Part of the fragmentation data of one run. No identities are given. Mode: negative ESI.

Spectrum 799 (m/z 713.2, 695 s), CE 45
103.7(34)
107.5(35)
111.4(36)
120.4(36)
186.7(33)
295.3(38)
309.5(38)
403.3(38)
420.0(38)
435.8(32)
542.3(37)
545.4(35)
684.4(34)
713.2(100)

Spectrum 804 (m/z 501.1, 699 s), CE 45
103.7(22)
114.4(21)
135.2(21)
135.5(19)
159.4(24)
189.6(20)
190.2(19)
197.2(20)
210.4(23)
220.8(25)
231.4(19)
275.4(20)
475.4(27)
501.1(100)

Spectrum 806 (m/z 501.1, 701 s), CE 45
111.9(62)
144.0(68)
161.3(55)
167.0(62)
169.7(57)
176.1(57)
178.1(81)
184.8(59)
205.0(63)
221.6(59)
243.5(60)
361.0(71)
432.0(75)
501.1(100)

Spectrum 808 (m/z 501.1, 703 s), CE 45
113.5(30)
129.2(33)
129.7(36)
167.5(32)
218.9(31)
270.0(29)
300.7(30)
501.1(100)

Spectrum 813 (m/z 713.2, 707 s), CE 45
120.4(39)
132.5(39)
152.4(43)
176.8(49)
176.8(37)
181.8(40)
193.1(45)
216.8(38)
296.8(43)
424.0(39)
425.0(40)
463.9(38)
669.2(45)
713.2(100)

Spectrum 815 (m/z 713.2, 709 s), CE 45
103.4(38)
113.2(40)
116.1(38)
128.4(39)
142.2(39)
181.9(42)
270.8(43)
276.0(39)
338.7(40)
582.4(41)
630.8(39)
669.2(65)
676.9(39)
713.2(100)

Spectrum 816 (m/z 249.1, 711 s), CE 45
102.7(100)
109.6(99)
112.6(89)
137.8(85)

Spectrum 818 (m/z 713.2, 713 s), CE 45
105.9(31)
108.6(31)
117.9(26)
125.1(25)
206.1(31)
240.2(29)
252.6(34)
259.2(33)
331.6(31)
367.3(27)
414.9(29)
621.6(28)
669.2(53)
713.2(100)

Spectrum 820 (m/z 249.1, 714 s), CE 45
112.2(82)
124.6(79)
132.1(92)
135.6(91)
136.8(89)
148.8(100)
151.8(86)
158.0(81)
158.5(93)
213.3(81)

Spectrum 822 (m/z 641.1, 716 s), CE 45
101.7(83)
106.0(98)
106.4(79)
108.7(92)
110.2(91)
115.1(85)
120.6(80)
123.7(100)
144.7(89)
147.2(75)
280.4(90)
464.7(81)
554.1(92)
581.3(87)

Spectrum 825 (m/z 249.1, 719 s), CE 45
107.1(34)
110.3(32)
116.1(35)
118.4(38)
128.1(33)
145.0(31)
160.4(32)
174.5(33)
219.2(35)
249.1(100)

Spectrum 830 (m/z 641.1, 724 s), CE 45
101.2(83)
112.0(67)
118.2(77)
121.8(75)
147.0(88)
266.8(68)
277.0(82)
282.6(68)
319.2(77)
364.6(100)
422.4(75)
534.6(75)

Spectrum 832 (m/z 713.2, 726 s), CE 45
100.3(28)
105.0(28)
130.8(33)
146.5(28)
196.5(29)
251.1(30)
320.3(29)
331.5(30)
339.7(31)
514.4(28)
544.0(28)
669.2(47)
670.2(30)
713.2(100)

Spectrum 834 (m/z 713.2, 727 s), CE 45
104.3(30)
135.2(31)
184.4(29)
215.2(28)
230.2(31)
235.3(31)
286.1(28)
310.9(29)
456.4(34)
600.7(30)
605.2(32)
669.2(58)
669.8(32)
713.2(100)

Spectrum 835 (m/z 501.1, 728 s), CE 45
132.9(26)
151.6(27)
182.4(27)
190.7(23)
199.2(24)
208.8(25)
242.5(23)
244.4(26)
370.6(27)
459.6(22)
463.5(24)
501.1(100)

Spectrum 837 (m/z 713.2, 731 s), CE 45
101.4(26)
107.5(23)
108.1(24)
124.6(24)
204.8(29)
336.8(26)
383.3(26)
418.5(24)
441.9(28)
484.6(23)
557.8(24)
569.1(23)
621.4(25)
713.2(100)

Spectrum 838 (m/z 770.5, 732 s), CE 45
134.8(25)
158.2(23)
163.3(31)
171.0(26)
171.8(22)
176.9(24)
211.8(25)
218.6(22)
280.0(24)
314.0(28)
365.5(24)
486.2(24)
700.0(35)
770.5(100)

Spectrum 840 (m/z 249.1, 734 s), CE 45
159.0(74)
163.8(94)
218.2(71)
223.7(100)

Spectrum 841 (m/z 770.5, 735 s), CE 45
104.3(36)
116.3(39)
116.5(34)
123.4(34)
126.0(33)
134.5(37)
201.7(42)
225.2(31)
268.8(41)
371.2(37)
455.3(31)
573.8(33)
690.2(32)
770.5(100)

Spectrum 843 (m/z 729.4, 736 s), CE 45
144.1(19)
192.0(19)
234.3(17)
319.0(19)
342.4(20)
352.4(16)
371.8(16)
482.3(20)
494.2(18)
561.7(20)
565.3(22)
712.7(19)
729.4(100)

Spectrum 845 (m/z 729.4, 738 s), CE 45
105.8(12)
107.7(10)
152.3(10)
173.8(11)
222.5(12)
272.9(10)
311.1(9)
315.1(9)
333.1(10)
349.8(10)
379.6(11)
404.3(10)
506.0(10)
729.4(100)

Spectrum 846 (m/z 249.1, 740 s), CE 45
100.6(97)
110.2(70)
112.7(77)
113.5(83)
118.8(80)
131.4(90)
132.4(75)
144.3(74)
146.2(77)
152.9(91)
162.2(96)
182.3(100)
194.7(81)
235.9(79)

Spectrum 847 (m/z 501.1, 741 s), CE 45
108.9(28)
126.6(28)
138.2(29)
156.7(28)
158.4(30)
171.5(37)
180.2(32)
188.0(28)
216.6(30)
257.4(29)
269.1(33)
281.6(31)
353.2(29)
501.1(100)

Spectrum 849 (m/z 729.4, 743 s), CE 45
104.6(11)
119.7(11)
125.8(11)
127.0(12)
131.7(13)
179.4(12)
193.7(11)
230.1(12)
310.8(12)
493.3(12)
518.8(13)
632.4(11)
634.3(14)
729.4(100)

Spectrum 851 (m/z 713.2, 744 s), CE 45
120.8(22)
132.9(18)
144.8(18)
167.7(19)
197.0(19)
205.2(17)
210.6(18)
254.9(19)
259.3(19)
427.6(18)
472.0(17)
520.3(19)
669.2(23)
713.2(100)

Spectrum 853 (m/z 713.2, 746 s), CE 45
117.7(19)
119.4(19)
139.2(20)
169.4(18)
178.1(20)
277.6(21)
319.9(21)
501.6(26)
613.1(22)
679.8(20)
683.4(21)
713.2(100)

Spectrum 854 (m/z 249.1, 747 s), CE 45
104.0(63)
107.0(70)
115.8(72)
134.4(100)
140.9(80)
142.8(74)
168.1(71)
183.4(65)
189.3(72)
202.4(76)
202.7(67)

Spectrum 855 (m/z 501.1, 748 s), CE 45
102.0(19)
102.9(29)
112.5(17)
122.1(21)
200.8(16)
241.9(17)
359.6(18)
404.7(21)
444.7(18)
472.4(18)
501.1(100)

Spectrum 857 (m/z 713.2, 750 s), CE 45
109.9(25)
111.0(25)
115.5(39)
130.7(36)
154.6(26)
270.8(33)
344.8(26)
537.4(29)
573.2(26)
577.8(27)
641.8(29)
669.2(37)
691.0(27)
713.2(100)

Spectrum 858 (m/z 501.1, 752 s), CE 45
107.5(21)
110.7(21)
123.8(22)
131.5(22)
135.3(21)
140.2(22)
178.6(22)
235.4(27)
278.0(20)
324.6(20)
345.2(22)
367.1(25)
456.6(20)
501.1(100)

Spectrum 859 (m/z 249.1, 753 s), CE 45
140.8(81)
142.8(92)
144.7(87)
163.0(90)
163.3(100)
172.2(92)
187.6(87)

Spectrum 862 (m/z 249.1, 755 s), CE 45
113.7(45)
147.4(51)
150.6(44)
153.4(41)
213.3(39)
249.1(100)

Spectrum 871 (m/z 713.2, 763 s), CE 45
146.2(19)
160.1(18)
192.3(21)
202.8(19)
210.6(19)
328.4(20)
350.4(19)
382.1(20)
543.4(18)
626.9(21)
641.3(20)
669.2(33)
700.1(22)
713.2(100)

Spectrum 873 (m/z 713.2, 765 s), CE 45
144.8(21)
162.1(23)
168.2(22)
181.1(24)
184.0(22)
195.3(24)
200.5(24)
233.5(21)
299.9(22)
328.9(21)
422.9(26)
579.0(23)
669.2(47)
713.2(100)

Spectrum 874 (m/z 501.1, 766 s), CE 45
112.2(28)
121.2(26)
148.6(24)
149.4(26)
160.2(24)
178.5(28)
251.2(25)
265.6(31)
279.4(37)
353.3(34)
414.6(35)
501.1(100)

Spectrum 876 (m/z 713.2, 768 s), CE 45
127.4(24)
169.2(25)
169.4(23)
181.8(24)
195.8(27)
219.5(26)
235.1(27)
242.3(23)
247.9(28)
456.3(23)
533.8(23)
655.8(23)
669.2(39)
713.2(100)

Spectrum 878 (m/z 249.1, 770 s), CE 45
111.1(88)
113.7(84)
114.1(89)
114.4(86)
167.8(73)
190.5(94)
197.1(90)
199.5(88)
201.6(100)
222.9(90)
236.4(91)

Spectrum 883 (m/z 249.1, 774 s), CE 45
102.5(95)
105.9(100)
123.5(89)
134.7(85)
148.3(79)
169.9(85)
177.5(80)
182.8(78)
186.4(77)
235.2(71)

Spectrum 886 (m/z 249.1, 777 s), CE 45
104.5(32)
115.0(35)
115.6(34)
118.9(36)
125.3(33)
128.7(35)
169.5(40)
176.6(34)
183.4(35)
204.6(32)
231.0(33)
241.1(32)
246.1(35)
249.1(100)

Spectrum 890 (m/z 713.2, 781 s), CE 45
102.2(26)
107.3(23)
151.4(22)
204.3(23)
211.7(26)
264.8(25)
277.7(28)
331.6(27)
332.2(24)
357.0(27)
357.4(26)
391.1(24)
443.3(23)
713.2(100)

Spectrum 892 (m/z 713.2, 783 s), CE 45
105.1(23)
118.9(27)
122.1(25)
133.5(25)
134.7(24)
149.4(26)
174.0(23)
295.8(26)
302.3(25)
303.5(22)
384.2(26)
418.3(25)
669.2(48)
713.2(100)

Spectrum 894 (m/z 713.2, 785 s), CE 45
101.6(17)
105.3(19)
107.8(20)
139.4(20)
146.6(19)
146.7(22)
155.6(20)
167.6(18)
259.0(19)
324.8(23)
413.8(17)
590.5(19)
713.2(100)

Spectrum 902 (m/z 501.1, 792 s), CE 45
100.0(24)
100.3(23)
103.2(29)
129.5(23)
134.8(24)
145.3(23)
157.6(23)
168.3(26)
176.4(25)
330.6(26)
351.9(27)
391.7(21)
412.6(22)
501.1(100)

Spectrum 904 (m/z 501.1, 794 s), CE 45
103.4(51)
144.8(60)
166.4(57)
173.2(47)
200.5(58)
231.0(51)
276.4(55)
351.4(51)
489.5(51)
496.6(60)
501.1(100)

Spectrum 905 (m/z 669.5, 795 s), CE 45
100.4(63)
127.9(59)
133.2(65)
142.0(75)
160.4(75)
224.0(56)
301.3(71)
325.1(61)
326.7(63)
397.5(70)
453.9(67)
480.7(64)
663.0(58)
669.5(100)

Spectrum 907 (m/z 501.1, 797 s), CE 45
100.8(25)
113.4(25)
114.9(24)
115.2(24)
125.7(25)
170.8(24)
181.0(25)
189.1(31)
193.2(26)
205.9(24)
220.6(26)
286.5(22)
501.1(100)

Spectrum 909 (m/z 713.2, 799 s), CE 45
105.4(15)
107.0(15)
125.8(17)
131.4(14)
195.0(16)
245.1(15)
292.9(16)
309.5(15)
464.2(16)
547.5(17)
564.0(18)
609.5(18)
669.2(30)
713.2(100)

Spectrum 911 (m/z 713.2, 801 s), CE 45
100.5(23)
105.2(23)
108.6(26)
123.2(25)
136.3(25)
160.0(21)
165.0(26)
171.2(23)
192.6(28)
325.1(22)
403.4(22)
510.6(24)
669.2(58)
713.2(100)

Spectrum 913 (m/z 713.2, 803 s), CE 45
100.4(22)
114.6(24)
116.3(22)
158.0(22)
203.0(23)
211.0(23)
267.6(21)
286.9(21)
297.6(22)
417.5(24)
421.1(24)
463.5(21)
669.2(30)
713.2(100)

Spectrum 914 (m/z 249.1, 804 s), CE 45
105.6(31)
112.7(35)
114.2(36)
116.5(53)
128.4(39)
145.3(33)
191.6(39)
204.4(45)
249.1(100)

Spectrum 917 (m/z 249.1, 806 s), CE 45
102.3(85)
105.8(93)
110.5(84)
117.6(100)
122.3(85)
156.5(84)
169.8(81)
173.3(81)
177.5(81)
223.1(79)

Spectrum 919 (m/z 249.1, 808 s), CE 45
102.5(75)
113.4(93)
122.8(79)
125.0(89)
136.7(83)
138.0(96)
143.5(87)
144.5(96)
147.5(92)
160.7(87)
216.0(95)
216.9(100)
225.5(89)
236.5(100)

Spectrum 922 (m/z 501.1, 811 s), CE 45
105.4(30)
121.0(30)
148.2(30)
162.4(33)
164.0(27)
211.2(29)
213.8(30)
263.9(27)
269.4(30)
423.8(27)
499.6(31)
501.1(100)

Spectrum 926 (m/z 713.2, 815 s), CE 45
111.6(19)
117.0(24)
142.7(25)
177.2(36)
187.3(27)
204.2(29)
240.9(23)
242.6(26)
296.1(32)
370.6(26)
416.3(26)
669.2(52)
713.2(100)

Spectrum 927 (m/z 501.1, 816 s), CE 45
107.1(30)
124.9(30)
140.5(27)
200.4(30)
260.9(35)
288.4(28)
354.3(27)
380.0(27)
501.1(100)

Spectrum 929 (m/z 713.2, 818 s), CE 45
144.2(19)
144.5(19)
170.8(24)
175.8(20)
191.7(19)
281.2(20)
289.4(19)
423.4(18)
451.0(21)
570.0(22)
611.7(19)
633.4(21)
669.2(52)
713.2(100)

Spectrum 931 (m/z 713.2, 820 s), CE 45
131.2(25)
151.0(26)
155.0(25)
170.0(24)
214.7(23)
224.2(24)
253.1(23)
310.9(23)
413.5(23)
420.5(26)
527.2(23)
669.2(59)
670.2(25)
713.2(100)

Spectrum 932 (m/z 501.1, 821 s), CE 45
132.2(20)
132.8(21)
145.4(23)
159.4(23)
163.2(21)
165.0(22)
167.6(22)
189.0(24)
226.0(23)
263.9(20)
282.4(22)
320.6(24)
405.4(20)
501.1(100)

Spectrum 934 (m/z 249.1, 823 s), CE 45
100.8(81)
112.3(85)
113.3(86)
120.7(100)
154.5(90)
207.5(81)

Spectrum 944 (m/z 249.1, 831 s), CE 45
115.1(90)
120.1(91)
151.4(79)
180.4(100)

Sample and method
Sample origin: Hevea collina
Instrument: Thermo LTQ XL
Material: latex
Method: negative mode, reversed phase C18
Sample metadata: chromatography: Reversed phase; CERI L-column3 C18 Metal-Free column (100 x 2mm, 2µm); sample source: Latex; species: H. collina
Dataset: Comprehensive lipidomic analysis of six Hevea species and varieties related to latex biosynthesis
